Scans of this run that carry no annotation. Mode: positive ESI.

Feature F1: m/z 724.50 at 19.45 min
mass,int
184.073,69
562.324,21
563.335,5
682.449,8
701.556,11
702.551,7
703.577,100
704.576,42
705.580,15
713.503,9
717.567,5
721.462,7
722.513,39
724.498,7

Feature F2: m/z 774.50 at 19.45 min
mass,int
184.074,8
503.259,6
562.325,37
749.515,13
750.511,10
753.474,13
758.221,19
759.214,10
760.230,10
766.528,100
767.530,54
768.537,22
769.527,7
771.509,6

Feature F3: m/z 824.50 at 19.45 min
mass,int
184.077,12
562.330,42
563.337,9
793.518,10
800.563,9
802.587,9
803.462,12
810.459,9
810.559,100
811.551,52
812.559,20
814.560,10
817.495,8
818.627,16

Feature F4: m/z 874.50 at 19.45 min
mass,int
546.356,15
562.325,99
563.331,25
851.577,21
852.569,14
853.593,19
854.585,100
855.586,64
856.566,20
861.480,20
868.552,18
869.504,17
870.575,24
871.537,17

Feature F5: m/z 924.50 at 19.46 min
mass,int
546.354,32
547.359,11
562.323,100
563.331,23
564.333,11
627.523,17
692.375,12
901.501,12
908.269,12
909.517,11
912.638,12
918.038,12
919.540,26
920.552,29

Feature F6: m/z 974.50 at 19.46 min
mass,int
503.252,17
524.367,10
546.357,41
547.340,15
562.329,100
563.333,39
694.363,14
963.504,16
963.586,15
964.492,18
964.589,13
965.515,19
970.436,13
972.145,12

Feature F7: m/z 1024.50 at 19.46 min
mass,int
524.375,9
546.352,34
547.351,11
562.328,100
563.324,37
564.335,14
944.207,6
1001.648,9
1003.542,5
1007.605,9
1008.058,9
1010.056,9
1015.530,5
1017.961,9

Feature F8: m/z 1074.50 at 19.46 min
mass,int
503.258,7
504.235,6
546.353,19
562.326,100
563.333,31
564.332,24
694.368,6
1054.681,6
1054.922,10
1058.951,6
1061.655,6
1062.741,8
1069.703,9
1070.732,7

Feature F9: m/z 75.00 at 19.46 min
mass,int
53.003,14
56.051,3
59.050,100
60.049,13
60.082,6
61.032,5
69.046,20
70.065,13
72.082,4

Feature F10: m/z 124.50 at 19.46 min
mass,int
58.065,50
59.049,43
59.072,13
65.038,100
67.053,13
72.081,19
73.065,15
91.054,19
93.032,25
107.067,13
118.087,80
121.029,98
121.088,13
122.099,14

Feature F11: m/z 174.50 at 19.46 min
mass,int
65.038,16
73.063,11
93.061,12
121.026,18
133.066,11
135.042,21
135.100,12
149.023,100
150.025,19
151.102,9
158.100,12
158.152,63
162.124,9
170.094,10

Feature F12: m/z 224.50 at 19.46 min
mass,int
57.069,6
93.068,4
105.068,4
121.028,13
129.067,4
141.002,5
149.023,100
150.026,9
159.067,6
177.128,4
205.160,35
206.163,8
217.116,5
220.185,8

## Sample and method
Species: Homo sapiens
Instrument: TripleTOF 5600+
Method: SWATH positive mode
Clinical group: NASH with hepatocellular carcinoma
Material: serum
Data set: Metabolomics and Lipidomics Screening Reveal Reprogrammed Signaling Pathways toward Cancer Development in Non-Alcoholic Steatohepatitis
